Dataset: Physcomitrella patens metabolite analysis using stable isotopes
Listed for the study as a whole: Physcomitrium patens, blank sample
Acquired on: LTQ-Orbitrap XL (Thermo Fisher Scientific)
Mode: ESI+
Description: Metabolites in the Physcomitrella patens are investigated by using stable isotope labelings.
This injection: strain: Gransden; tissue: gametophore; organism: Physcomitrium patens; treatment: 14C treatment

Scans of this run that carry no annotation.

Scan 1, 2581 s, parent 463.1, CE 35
{"peaks": [[133.1, 28], [149.1, 120], [166.9, 83], [193.1, 74], [207.2, 89], [223.1, 223], [240.5, 43], [281.2, 45], [297.0, 335], [371.0, 672], [380.8, 24], [399.1, 57], [416.8, 49], [421.0, 19], [422.0, 32], [444.2, 104], [445.0, 999], [446.2, 38]]}

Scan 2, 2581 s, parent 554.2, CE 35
{"peaks": [[195.3, 48], [343.4, 53], [353.6, 52], [371.0, 999], [418.3, 68], [419.3, 55], [444.8, 52], [453.5, 51], [473.0, 92], [491.4, 50], [508.2, 131], [510.0, 76], [513.1, 53], [516.0, 61], [518.8, 420], [535.2, 389], [536.2, 938], [536.9, 210]]}

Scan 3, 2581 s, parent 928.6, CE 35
{"peaks": [[337.3, 74], [385.4, 29], [449.7, 27], [477.4, 34], [493.3, 29], [495.6, 52], [522.1, 43], [545.5, 63], [569.4, 143], [587.0, 195], [587.6, 999], [596.0, 35], [598.7, 28], [624.4, 120], [748.5, 25], [868.5, 118], [897.2, 45], [910.9, 31]]}

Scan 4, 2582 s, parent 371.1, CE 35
{"peaks": [[325.3, 12], [355.0, 999]]}

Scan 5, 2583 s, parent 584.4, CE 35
{"peaks": [[221.2, 130], [222.2, 159], [223.2, 81], [377.4, 68], [379.3, 65], [426.4, 102], [427.4, 114], [428.5, 60], [479.4, 48], [491.6, 124], [492.4, 547], [493.4, 999], [494.4, 694], [495.4, 234], [566.4, 132], [567.5, 212], [568.4, 146], [569.4, 278]]}

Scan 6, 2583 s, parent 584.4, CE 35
{"peaks": [[221.2, 130], [222.3, 101], [223.2, 36], [377.3, 34], [378.3, 52], [386.4, 32], [425.3, 38], [426.4, 109], [427.5, 96], [431.4, 34], [478.5, 64], [479.4, 31], [491.6, 199], [492.4, 596], [493.4, 999], [549.5, 50], [566.5, 180], [567.4, 266]]}

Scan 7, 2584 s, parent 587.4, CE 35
{"peaks": [[221.3, 101], [222.2, 101], [223.2, 91], [366.3, 54], [379.3, 67], [380.4, 54], [388.4, 55], [427.4, 70], [428.4, 84], [477.4, 73], [492.6, 91], [493.6, 382], [494.4, 796], [495.5, 999], [513.4, 64], [551.5, 61], [568.6, 232], [569.5, 621]]}

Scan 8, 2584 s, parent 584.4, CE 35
{"peaks": [[221.2, 159], [222.2, 59], [365.3, 57], [371.0, 45], [373.1, 87], [377.3, 53], [378.4, 45], [385.2, 41], [386.4, 41], [425.4, 74], [426.4, 99], [477.3, 39], [478.4, 68], [491.4, 528], [492.4, 999], [510.5, 44], [565.4, 115], [566.4, 221]]}

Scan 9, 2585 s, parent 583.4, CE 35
{"peaks": [[209.2, 37], [221.2, 130], [247.2, 36], [359.3, 25], [364.3, 25], [371.1, 24], [372.1, 41], [375.3, 33], [377.4, 60], [385.4, 40], [390.3, 25], [399.4, 38], [425.4, 106], [477.5, 49], [491.3, 999], [509.4, 24], [547.5, 28], [565.4, 185]]}

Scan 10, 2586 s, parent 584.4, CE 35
{"peaks": [[221.3, 110], [222.2, 130], [223.2, 78], [366.3, 53], [378.4, 75], [379.3, 79], [426.4, 82], [427.4, 91], [428.4, 51], [491.6, 71], [492.4, 421], [493.4, 999], [494.4, 684], [495.4, 266], [566.5, 97], [567.5, 149], [568.4, 134], [569.5, 174]]}

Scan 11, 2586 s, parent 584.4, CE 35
{"peaks": [[207.2, 52], [209.2, 60], [221.1, 180], [222.3, 132], [223.3, 51], [376.3, 64], [377.3, 85], [378.3, 90], [386.4, 54], [426.4, 132], [427.4, 86], [478.4, 75], [479.4, 73], [491.5, 246], [492.4, 999], [493.4, 949], [566.4, 289], [567.5, 357]]}

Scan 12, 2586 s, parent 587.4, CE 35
{"peaks": [[221.3, 110], [222.2, 138], [223.2, 105], [224.3, 79], [378.3, 87], [379.3, 106], [380.4, 60], [427.4, 97], [428.4, 111], [480.4, 70], [492.4, 114], [493.6, 679], [494.4, 999], [495.4, 739], [550.5, 66], [551.5, 72], [568.5, 344], [569.4, 594]]}

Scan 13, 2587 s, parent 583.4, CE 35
{"peaks": [[209.3, 22], [221.2, 130], [235.2, 21], [247.3, 29], [289.4, 23], [364.3, 39], [371.1, 43], [372.1, 47], [375.4, 29], [377.3, 45], [385.3, 28], [399.4, 42], [425.4, 101], [477.4, 50], [491.4, 999], [509.3, 24], [547.5, 38], [565.5, 193]]}

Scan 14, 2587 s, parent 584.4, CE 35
{"peaks": [[221.2, 217], [222.2, 66], [364.1, 55], [365.3, 58], [373.1, 59], [377.3, 65], [378.3, 54], [386.3, 55], [399.3, 54], [425.4, 131], [426.4, 100], [477.4, 58], [478.5, 66], [491.6, 856], [492.4, 999], [548.5, 54], [565.5, 236], [566.5, 283]]}

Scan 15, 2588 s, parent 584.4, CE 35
{"peaks": [[221.2, 163], [222.3, 149], [223.2, 84], [366.4, 62], [378.3, 63], [379.3, 73], [426.4, 84], [427.3, 117], [428.4, 50], [491.3, 51], [492.5, 579], [493.5, 999], [494.4, 706], [495.4, 315], [566.5, 126], [567.4, 173], [568.4, 163], [569.4, 203]]}

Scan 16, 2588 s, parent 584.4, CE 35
{"peaks": [[221.1, 146], [222.2, 127], [376.2, 47], [377.4, 51], [378.3, 87], [391.3, 44], [400.3, 45], [401.3, 44], [426.4, 133], [427.4, 83], [478.4, 60], [479.3, 47], [491.4, 153], [492.4, 810], [493.4, 999], [549.4, 50], [566.5, 178], [567.4, 293]]}

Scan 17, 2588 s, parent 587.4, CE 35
{"peaks": [[221.3, 82], [222.2, 121], [223.2, 127], [224.3, 55], [378.4, 53], [379.4, 72], [427.4, 79], [428.4, 116], [429.4, 50], [480.4, 85], [492.4, 97], [493.4, 494], [494.4, 999], [495.4, 809], [513.4, 74], [551.5, 53], [568.4, 238], [569.5, 547]]}

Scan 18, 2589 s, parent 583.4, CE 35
{"peaks": [[207.2, 32], [209.2, 28], [221.3, 127], [235.2, 26], [247.2, 26], [364.3, 33], [371.3, 34], [372.0, 34], [377.4, 44], [385.4, 54], [399.4, 52], [425.5, 110], [430.4, 31], [438.4, 27], [477.4, 59], [491.4, 999], [547.5, 39], [565.4, 193]]}

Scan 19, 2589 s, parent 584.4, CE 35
{"peaks": [[207.2, 44], [209.3, 53], [221.2, 184], [222.2, 64], [365.3, 55], [373.1, 63], [377.3, 72], [378.4, 79], [385.3, 52], [386.4, 54], [400.4, 45], [425.4, 110], [426.5, 90], [478.5, 62], [491.4, 672], [492.4, 999], [565.4, 212], [566.4, 271]]}

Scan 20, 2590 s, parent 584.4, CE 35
{"peaks": [[221.3, 132], [222.2, 133], [223.3, 101], [366.5, 65], [379.4, 67], [426.5, 107], [427.5, 130], [428.4, 58], [479.5, 58], [491.7, 120], [492.7, 612], [493.4, 999], [494.4, 898], [495.4, 423], [566.6, 77], [567.4, 206], [568.5, 181], [569.4, 328]]}

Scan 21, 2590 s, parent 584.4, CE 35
{"peaks": [[221.2, 124], [222.2, 119], [365.4, 45], [376.3, 39], [377.3, 39], [378.3, 66], [379.2, 41], [386.4, 41], [401.4, 43], [426.4, 105], [427.4, 62], [479.4, 51], [491.4, 130], [492.4, 794], [493.4, 999], [510.5, 39], [566.5, 207], [567.4, 279]]}

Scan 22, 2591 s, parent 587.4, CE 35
{"peaks": [[221.3, 68], [222.3, 113], [223.2, 89], [378.3, 59], [379.3, 98], [401.4, 59], [427.2, 82], [428.4, 127], [429.5, 81], [477.5, 60], [489.3, 63], [492.5, 75], [493.5, 440], [494.4, 999], [495.5, 994], [513.5, 78], [568.4, 189], [569.5, 747]]}

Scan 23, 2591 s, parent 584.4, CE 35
{"peaks": [[209.2, 42], [221.2, 146], [222.2, 67], [365.3, 52], [372.3, 46], [373.1, 75], [377.3, 58], [378.3, 46], [399.3, 47], [425.5, 82], [426.4, 81], [477.4, 45], [478.5, 59], [491.4, 523], [492.5, 999], [497.4, 49], [565.4, 97], [566.4, 246]]}

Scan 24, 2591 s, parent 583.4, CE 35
{"peaks": [[209.3, 32], [221.1, 116], [223.3, 27], [247.2, 26], [364.2, 40], [365.4, 26], [371.0, 40], [372.0, 68], [375.4, 26], [377.3, 55], [385.5, 35], [399.4, 47], [425.4, 100], [438.5, 24], [477.5, 45], [491.4, 999], [547.5, 26], [565.5, 174]]}

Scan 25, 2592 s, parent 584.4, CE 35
{"peaks": [[210.2, 58], [221.2, 148], [222.2, 167], [223.3, 91], [366.3, 69], [377.3, 59], [426.5, 65], [427.4, 91], [428.5, 116], [479.5, 58], [491.5, 104], [492.6, 481], [493.4, 999], [494.4, 891], [495.4, 349], [567.5, 176], [568.6, 189], [569.5, 375]]}

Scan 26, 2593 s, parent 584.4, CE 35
{"peaks": [[209.2, 37], [221.1, 154], [222.2, 113], [223.3, 52], [373.3, 44], [378.3, 64], [379.3, 37], [391.2, 42], [426.4, 94], [427.4, 88], [478.5, 61], [479.3, 39], [491.4, 99], [492.4, 678], [493.4, 999], [549.4, 44], [566.5, 136], [567.4, 276]]}

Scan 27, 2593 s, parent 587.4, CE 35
{"peaks": [[221.2, 71], [222.2, 122], [223.2, 78], [378.4, 73], [427.3, 79], [428.4, 100], [475.5, 82], [480.4, 72], [489.3, 85], [492.5, 105], [493.4, 400], [494.4, 999], [495.4, 944], [503.5, 75], [513.4, 90], [551.5, 68], [568.4, 211], [569.4, 947]]}

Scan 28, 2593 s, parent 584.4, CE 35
{"peaks": [[221.2, 100], [222.3, 49], [365.4, 43], [371.4, 32], [372.5, 56], [373.2, 94], [377.3, 42], [400.3, 51], [425.3, 67], [426.4, 83], [430.4, 38], [478.3, 45], [491.4, 330], [492.5, 999], [497.4, 51], [548.5, 50], [565.5, 79], [566.5, 206]]}

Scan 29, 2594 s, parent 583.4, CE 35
{"peaks": [[207.3, 32], [209.2, 40], [221.2, 103], [261.3, 29], [357.2, 30], [364.3, 29], [371.0, 77], [372.0, 140], [375.3, 33], [377.3, 56], [385.4, 29], [399.4, 51], [425.3, 106], [443.4, 26], [477.4, 56], [491.4, 999], [547.5, 41], [565.4, 234]]}

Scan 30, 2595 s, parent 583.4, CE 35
{"peaks": [[221.1, 210], [222.1, 147], [223.2, 75], [371.0, 63], [372.3, 109], [373.1, 165], [376.4, 59], [378.3, 67], [426.4, 93], [427.3, 92], [491.4, 435], [492.4, 999], [493.4, 766], [494.4, 225], [565.4, 138], [566.4, 151], [567.4, 135], [568.4, 170]]}

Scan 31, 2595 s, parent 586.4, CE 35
{"peaks": [[221.2, 84], [222.2, 147], [223.1, 87], [377.4, 41], [378.4, 58], [379.4, 49], [401.3, 43], [426.4, 57], [427.4, 90], [428.5, 82], [479.4, 57], [480.4, 51], [492.3, 200], [493.4, 748], [494.4, 999], [550.5, 57], [567.5, 170], [568.4, 268]]}

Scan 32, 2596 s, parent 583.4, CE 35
{"peaks": [[221.2, 123], [222.2, 52], [357.2, 29], [371.0, 62], [371.8, 73], [372.9, 175], [377.2, 31], [378.4, 40], [386.3, 37], [400.4, 38], [425.4, 33], [426.4, 105], [491.4, 285], [492.5, 999], [520.5, 47], [548.5, 47], [565.6, 80], [566.5, 232]]}

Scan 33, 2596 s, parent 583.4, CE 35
{"peaks": [[209.2, 31], [221.2, 131], [235.3, 26], [355.1, 27], [356.1, 32], [364.4, 31], [371.0, 138], [372.0, 297], [375.3, 37], [377.3, 43], [385.4, 42], [399.3, 39], [425.5, 80], [477.5, 48], [491.4, 999], [509.4, 30], [519.9, 36], [565.4, 180]]}

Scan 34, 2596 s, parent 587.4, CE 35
{"peaks": [[222.2, 80], [223.3, 63], [224.3, 50], [241.3, 44], [361.4, 50], [379.5, 52], [427.3, 49], [428.5, 42], [475.4, 90], [477.4, 84], [489.5, 92], [493.6, 255], [494.5, 564], [495.5, 657], [503.3, 70], [513.5, 111], [551.5, 72], [569.4, 999]]}

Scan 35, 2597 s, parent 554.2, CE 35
{"peaks": [[223.2, 12], [355.2, 18], [371.0, 999], [411.3, 13], [509.2, 14], [517.2, 15], [518.8, 149], [534.8, 42], [535.9, 138], [536.6, 100]]}

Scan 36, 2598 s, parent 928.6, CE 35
{"peaks": [[317.3, 25], [337.2, 76], [445.9, 18], [447.4, 30], [509.4, 27], [526.9, 33], [569.5, 210], [587.5, 999], [593.3, 25], [672.7, 22], [713.6, 18], [747.7, 22], [749.4, 22], [767.1, 20], [825.1, 29], [891.4, 21], [892.3, 32], [910.2, 50]]}

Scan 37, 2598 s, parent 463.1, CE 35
{"peaks": [[191.2, 50], [193.1, 90], [194.0, 98], [195.1, 56], [207.1, 112], [208.0, 113], [209.2, 92], [222.9, 86], [281.0, 69], [297.0, 134], [370.7, 126], [381.6, 51], [399.1, 66], [421.8, 132], [427.2, 67], [428.8, 60], [445.0, 999], [448.1, 48]]}

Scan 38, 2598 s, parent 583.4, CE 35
{"peaks": [[211.1, 38], [221.2, 51], [222.3, 66], [223.3, 34], [371.7, 51], [372.9, 77], [374.0, 69], [378.4, 36], [387.5, 33], [401.3, 46], [426.3, 38], [427.4, 72], [479.5, 73], [492.3, 496], [493.5, 999], [521.8, 39], [549.4, 62], [567.3, 364]]}

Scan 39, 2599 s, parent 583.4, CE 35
{"peaks": [[209.2, 38], [221.2, 77], [222.3, 42], [223.3, 37], [285.7, 39], [371.0, 140], [372.0, 103], [373.1, 283], [378.3, 44], [425.4, 48], [426.4, 81], [478.4, 43], [491.5, 254], [492.4, 999], [520.9, 40], [548.5, 42], [565.4, 52], [566.5, 207]]}

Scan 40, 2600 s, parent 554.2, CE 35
{"peaks": [[223.0, 11], [355.1, 22], [370.9, 999], [411.3, 18], [511.5, 10], [516.9, 16], [518.2, 22], [518.9, 118], [534.4, 40], [535.5, 153], [536.4, 139], [537.4, 22]]}

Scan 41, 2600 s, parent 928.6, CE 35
{"peaks": [[337.6, 19], [447.4, 22], [489.4, 32], [569.3, 157], [586.9, 152], [587.5, 999], [610.6, 24], [620.1, 22], [688.2, 22], [700.3, 21], [709.9, 27], [713.3, 26], [718.7, 22], [731.3, 46], [749.1, 25], [834.8, 23], [892.9, 27], [910.2, 27]]}

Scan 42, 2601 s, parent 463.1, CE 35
{"peaks": [[149.1, 46], [193.1, 95], [194.2, 101], [195.1, 67], [207.1, 87], [208.1, 70], [209.1, 75], [223.1, 81], [297.1, 112], [343.0, 50], [370.9, 90], [399.2, 205], [400.1, 66], [417.1, 50], [427.3, 65], [429.2, 63], [444.3, 100], [445.1, 999]]}

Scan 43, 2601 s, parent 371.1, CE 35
{"peaks": [[325.2, 11], [353.3, 14], [355.0, 999]]}

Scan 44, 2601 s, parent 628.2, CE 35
{"peaks": [[191.1, 58], [207.1, 219], [223.1, 432], [267.0, 111], [281.2, 100], [284.8, 42], [297.1, 67], [355.2, 561], [370.9, 999], [388.5, 60], [392.0, 42], [444.9, 396], [564.2, 58], [568.9, 56], [576.7, 53], [592.6, 592], [609.5, 211], [610.4, 151]]}

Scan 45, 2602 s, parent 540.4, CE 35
{"peaks": [[283.4, 106], [284.4, 19], [300.3, 20], [340.4, 999], [341.4, 210], [366.4, 23], [422.4, 15]]}

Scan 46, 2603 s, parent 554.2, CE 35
{"peaks": [[223.2, 35], [297.1, 51], [354.8, 85], [365.3, 33], [371.1, 999], [412.5, 52], [426.5, 35], [466.4, 35], [491.2, 27], [508.0, 42], [509.1, 56], [516.0, 45], [517.5, 60], [518.7, 436], [534.1, 25], [535.4, 240], [536.2, 464], [537.4, 57]]}

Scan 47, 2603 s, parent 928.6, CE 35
{"peaks": [[327.0, 42], [335.5, 43], [337.5, 33], [339.4, 22], [379.2, 20], [407.2, 25], [449.5, 19], [475.6, 20], [477.4, 29], [495.4, 26], [569.5, 218], [586.9, 108], [587.6, 999], [595.1, 20], [653.7, 24], [731.4, 28], [747.4, 29], [910.1, 33]]}

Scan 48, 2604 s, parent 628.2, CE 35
{"peaks": [[191.2, 51], [207.1, 172], [223.1, 346], [267.0, 65], [296.9, 81], [355.1, 368], [370.9, 999], [371.7, 39], [413.0, 38], [445.0, 684], [529.7, 47], [565.4, 68], [592.6, 298], [596.2, 39], [597.4, 44], [608.1, 48], [609.6, 140], [610.4, 270]]}

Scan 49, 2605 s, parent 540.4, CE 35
{"peaks": [[283.3, 106], [284.3, 27], [300.5, 15], [340.4, 999], [341.3, 190], [366.3, 19], [367.4, 11], [422.5, 10], [521.5, 10]]}

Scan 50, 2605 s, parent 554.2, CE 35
{"peaks": [[184.3, 56], [223.1, 70], [296.9, 54], [319.1, 71], [355.2, 113], [371.0, 950], [410.4, 58], [418.5, 63], [438.3, 75], [490.4, 80], [491.3, 55], [509.2, 73], [518.0, 134], [518.9, 361], [535.2, 672], [536.3, 999], [537.2, 192], [550.5, 56]]}

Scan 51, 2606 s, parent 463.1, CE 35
{"peaks": [[193.0, 137], [194.1, 150], [195.3, 83], [207.0, 103], [208.1, 107], [209.1, 66], [210.2, 56], [223.1, 101], [297.1, 71], [308.2, 46], [371.0, 148], [381.5, 46], [382.1, 53], [399.4, 63], [417.0, 51], [427.0, 59], [445.0, 999], [448.0, 51]]}

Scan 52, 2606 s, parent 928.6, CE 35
{"peaks": [[259.5, 26], [335.2, 23], [337.3, 40], [391.3, 15], [461.0, 19], [475.4, 24], [486.4, 15], [513.3, 21], [569.4, 79], [587.5, 999], [625.9, 26], [677.8, 31], [731.3, 53], [765.4, 43], [866.7, 17], [890.2, 32], [891.6, 45], [910.2, 22]]}

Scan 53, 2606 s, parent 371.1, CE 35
{"peaks": [[353.3, 11], [355.1, 999]]}

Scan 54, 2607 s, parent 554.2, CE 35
{"peaks": [[223.2, 13], [314.5, 12], [355.2, 26], [371.0, 999], [411.3, 13], [518.2, 28], [518.9, 125], [534.3, 29], [535.3, 65], [536.3, 201], [537.2, 14]]}

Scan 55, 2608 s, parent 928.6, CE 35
{"peaks": [[335.5, 22], [337.2, 20], [344.4, 22], [417.5, 37], [422.6, 23], [465.3, 19], [475.2, 19], [513.5, 44], [548.2, 23], [568.8, 28], [569.5, 268], [587.5, 999], [703.8, 27], [731.4, 74], [766.2, 29], [869.5, 26], [891.7, 72], [910.4, 122]]}

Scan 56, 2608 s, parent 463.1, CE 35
{"peaks": [[149.1, 68], [193.0, 154], [194.2, 106], [195.0, 110], [207.0, 178], [208.2, 116], [209.2, 59], [324.0, 50], [371.1, 232], [381.2, 57], [389.3, 47], [399.1, 172], [400.1, 65], [417.2, 93], [422.1, 44], [445.0, 999], [447.8, 94], [453.9, 56]]}

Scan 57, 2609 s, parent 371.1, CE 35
{"peaks": [[355.1, 999]]}

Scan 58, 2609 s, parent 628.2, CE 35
{"peaks": [[191.0, 49], [207.2, 220], [223.1, 247], [267.2, 63], [281.0, 56], [297.1, 52], [355.1, 473], [371.0, 999], [429.1, 43], [444.3, 47], [445.0, 350], [547.1, 49], [564.8, 48], [592.3, 267], [592.9, 156], [608.4, 47], [609.4, 252], [610.3, 202]]}

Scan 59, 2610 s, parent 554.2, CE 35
{"peaks": [[355.3, 17], [371.0, 999], [411.4, 18], [490.4, 11], [518.3, 29], [518.9, 127], [534.5, 50], [535.2, 22], [536.2, 218]]}

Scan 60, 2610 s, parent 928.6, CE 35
{"peaks": [[337.3, 82], [363.5, 29], [366.8, 29], [371.1, 31], [381.5, 41], [431.0, 37], [475.3, 56], [495.5, 27], [503.6, 48], [569.4, 236], [587.0, 175], [587.6, 999], [731.5, 101], [771.8, 29], [868.6, 30], [882.1, 37], [892.5, 47], [910.9, 45]]}

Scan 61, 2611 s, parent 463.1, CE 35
{"peaks": [[193.1, 184], [194.2, 155], [195.1, 53], [207.1, 129], [208.1, 82], [209.1, 47], [211.1, 63], [223.1, 68], [371.0, 138], [399.1, 144], [416.5, 58], [421.7, 84], [427.1, 54], [434.5, 47], [445.0, 999], [445.7, 55], [448.2, 64], [454.1, 74]]}

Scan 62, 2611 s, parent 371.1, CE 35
{"peaks": [[353.2, 15], [355.1, 999]]}

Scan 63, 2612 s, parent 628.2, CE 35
{"peaks": [[191.2, 68], [207.2, 162], [223.0, 263], [225.0, 48], [267.1, 58], [281.2, 32], [355.1, 424], [371.0, 999], [374.9, 51], [388.7, 42], [429.0, 52], [445.1, 414], [447.5, 38], [565.1, 37], [591.6, 56], [592.7, 297], [609.0, 85], [610.3, 169]]}

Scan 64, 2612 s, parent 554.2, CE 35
{"peaks": [[223.0, 14], [355.2, 15], [371.0, 999], [411.5, 10], [490.4, 11], [491.2, 11], [509.2, 12], [518.8, 128], [534.4, 31], [536.0, 250], [537.3, 12]]}

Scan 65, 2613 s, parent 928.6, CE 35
{"peaks": [[273.5, 18], [307.3, 22], [309.5, 21], [335.3, 26], [337.4, 24], [339.5, 24], [410.0, 21], [503.5, 23], [505.4, 26], [527.3, 17], [569.4, 105], [570.8, 24], [587.4, 999], [731.1, 40], [765.8, 41], [882.5, 24], [892.4, 33], [910.5, 19]]}

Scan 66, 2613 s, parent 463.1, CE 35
{"peaks": [[149.1, 82], [193.2, 146], [194.1, 118], [195.0, 88], [207.2, 51], [208.1, 106], [209.2, 110], [223.2, 85], [225.0, 51], [234.3, 43], [297.0, 100], [308.3, 75], [371.0, 177], [417.3, 79], [427.0, 78], [428.9, 49], [445.0, 999], [448.1, 155]]}

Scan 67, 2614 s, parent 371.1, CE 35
{"peaks": [[355.1, 999]]}

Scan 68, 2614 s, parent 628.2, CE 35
{"peaks": [[207.1, 113], [223.1, 268], [240.7, 56], [267.1, 64], [296.7, 33], [355.2, 311], [371.0, 999], [388.7, 44], [410.4, 29], [413.3, 32], [429.2, 36], [445.0, 207], [564.6, 47], [582.1, 87], [592.2, 153], [592.8, 236], [609.1, 149], [610.0, 249]]}

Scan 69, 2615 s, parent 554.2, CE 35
{"peaks": [[223.2, 12], [355.1, 21], [370.9, 999], [411.4, 11], [518.2, 19], [518.9, 135], [534.4, 26], [536.0, 263], [537.4, 15]]}

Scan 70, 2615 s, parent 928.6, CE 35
{"peaks": [[337.4, 32], [369.3, 28], [393.5, 35], [399.8, 30], [429.0, 26], [447.4, 18], [469.6, 35], [495.7, 53], [557.6, 28], [569.6, 170], [587.4, 999], [746.6, 20], [749.0, 28], [765.8, 24], [766.5, 19], [797.9, 19], [891.6, 66], [910.6, 37]]}

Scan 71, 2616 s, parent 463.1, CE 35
{"peaks": [[177.2, 43], [193.1, 170], [194.2, 72], [195.1, 58], [207.1, 105], [208.1, 110], [209.2, 70], [296.8, 56], [308.0, 42], [370.9, 234], [381.7, 50], [399.1, 67], [417.3, 42], [427.2, 79], [429.0, 97], [444.9, 999], [448.3, 89], [454.1, 60]]}

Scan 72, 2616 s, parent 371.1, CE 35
{"peaks": [[353.3, 11], [355.1, 999]]}

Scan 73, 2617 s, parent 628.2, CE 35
{"peaks": [[191.0, 53], [207.2, 162], [223.2, 343], [240.7, 76], [267.1, 53], [296.9, 45], [355.1, 322], [371.0, 999], [374.8, 32], [429.0, 49], [444.9, 312], [565.1, 44], [582.5, 55], [585.5, 35], [592.3, 357], [593.0, 88], [610.0, 255], [610.9, 36]]}

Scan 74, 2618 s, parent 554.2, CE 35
{"peaks": [[223.1, 10], [314.3, 11], [355.3, 18], [371.0, 999], [411.4, 15], [518.7, 140], [534.3, 31], [536.0, 296], [537.3, 16]]}
